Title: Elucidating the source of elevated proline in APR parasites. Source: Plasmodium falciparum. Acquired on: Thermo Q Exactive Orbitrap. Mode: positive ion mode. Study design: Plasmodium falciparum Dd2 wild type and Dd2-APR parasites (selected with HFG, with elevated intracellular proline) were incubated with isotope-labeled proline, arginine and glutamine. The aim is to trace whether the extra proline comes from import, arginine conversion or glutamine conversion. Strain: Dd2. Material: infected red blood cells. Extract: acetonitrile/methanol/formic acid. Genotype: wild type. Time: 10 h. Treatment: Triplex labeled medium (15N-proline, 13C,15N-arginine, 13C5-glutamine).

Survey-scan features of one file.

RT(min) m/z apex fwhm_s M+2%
1.86 228.232 4.2e5 2 -
1.86 354.337 3.8e5 4 -
1.86 333.300 3.6e5 3 -
1.86 249.206 2.4e5 2 -
1.86 149.060 2.4e5 2 -
1.86 336.098 2.0e5 2 -
1.86 477.154 2.0e5 2 -
1.86 393.166 1.7e5 2 -
1.86 233.079 1.2e5 1 -
1.86 113.791 1.2e5 2 -
1.87 559.518 5.8e5 2 -
1.87 319.285 5.4e5 2 -
1.87 352.321 5.2e5 3 -
1.87 336.311 2.0e5 2 -
1.87 256.264 2.0e5 4 -
1.87 563.552 1.3e5 2 -
1.87 122.097 3.4e5 2 -
1.87 199.181 1.1e5 23 -
1.88 233.175 2.5e5 2 -
1.88 220.083 1.3e5 1 -
1.88 523.521 5.5e5 2 -
1.88 655.277 3.9e5 3 -
1.88 281.295 3.4e5 2 -
1.88 689.282 2.6e5 3 -
1.88 703.298 2.1e5 4 -
1.88 579.547 1.9e5 2 -
1.88 291.253 1.8e5 2 -
1.88 89.060 1.8e5 17 -
1.88 254.248 1.7e5 3 -
1.88 581.240 1.7e5 3 -
1.88 265.180 1.7e5 3 -
1.88 453.406 1.6e5 2 -
1.88 186.186 1.4e5 4 -
1.89 155.107 5.3e5 3 -
1.89 97.065 5.1e5 3 -
1.89 329.150 5.1e5 3 -
1.89 481.474 5.0e5 2 -
1.89 438.379 4.6e5 2 -
1.89 195.138 4.6e5 4 -
1.89 197.154 4.6e5 3 -
1.89 494.193 4.4e5 3 -
1.89 345.145 4.4e5 3 -
1.89 101.060 4.1e5 3 -
1.89 165.091 3.7e5 4 -
1.89 166.087 3.7e5 3 -
1.89 181.123 3.5e5 4 -
1.89 225.149 3.5e5 6 -
1.89 482.406 3.4e5 3 -
1.89 149.096 3.4e5 4 -
1.89 161.133 3.3e5 3 -
1.89 197.118 3.3e5 3 -
1.89 394.353 3.1e5 3 -
1.89 207.138 3.0e5 3 -
1.89 171.102 2.9e5 3 -
1.89 253.144 2.9e5 4 -
1.89 127.075 2.8e5 3 -
1.89 283.145 2.7e5 2 -
1.89 408.369 2.6e5 2 -
1.89 169.123 2.6e5 3 -
1.89 269.175 2.5e5 2 -
1.89 164.107 2.5e5 2 -
1.89 267.159 2.5e5 5 -
1.89 696.144 2.5e5 3 -
1.89 149.133 2.5e5 4 -
1.89 373.140 2.4e5 3 -
1.89 299.139 2.4e5 2 -
1.89 496.422 2.4e5 2 -
1.89 613.267 2.3e5 2 -
1.89 81.070 2.3e5 4 -
1.89 199.097 2.3e5 3 -
1.89 98.060 2.3e5 2 -
1.89 380.338 2.3e5 2 -
1.89 155.071 2.3e5 4 -
1.89 172.133 2.3e5 3 -
1.89 377.046 2.2e5 1 -
1.89 271.154 2.2e5 2 -
1.89 187.097 2.1e5 5 -
1.89 225.112 2.1e5 5 -
1.89 181.086 2.1e5 6 -
1.89 331.129 2.1e5 3 -
1.89 165.128 2.0e5 4 -
1.89 185.081 2.0e5 4 -
1.89 468.390 2.0e5 2 -
1.89 235.133 2.0e5 2 -
1.89 185.118 2.0e5 8 -
1.89 99.044 2.0e5 5 -
1.89 425.411 2.0e5 2 -
1.89 265.144 1.9e5 4 -
1.89 361.176 1.9e5 2 -
1.89 251.128 1.9e5 3 -
1.89 175.112 1.9e5 3 -
1.89 657.256 1.9e5 6 -
1.89 283.118 1.9e5 3 -
1.89 343.166 1.9e5 2 -
1.89 287.149 1.9e5 2 -
1.89 221.118 1.8e5 3 -
1.89 526.219 1.8e5 2 -
1.89 389.171 1.7e5 2 -
1.89 207.102 1.7e5 3 -
1.89 267.123 1.7e5 3 -
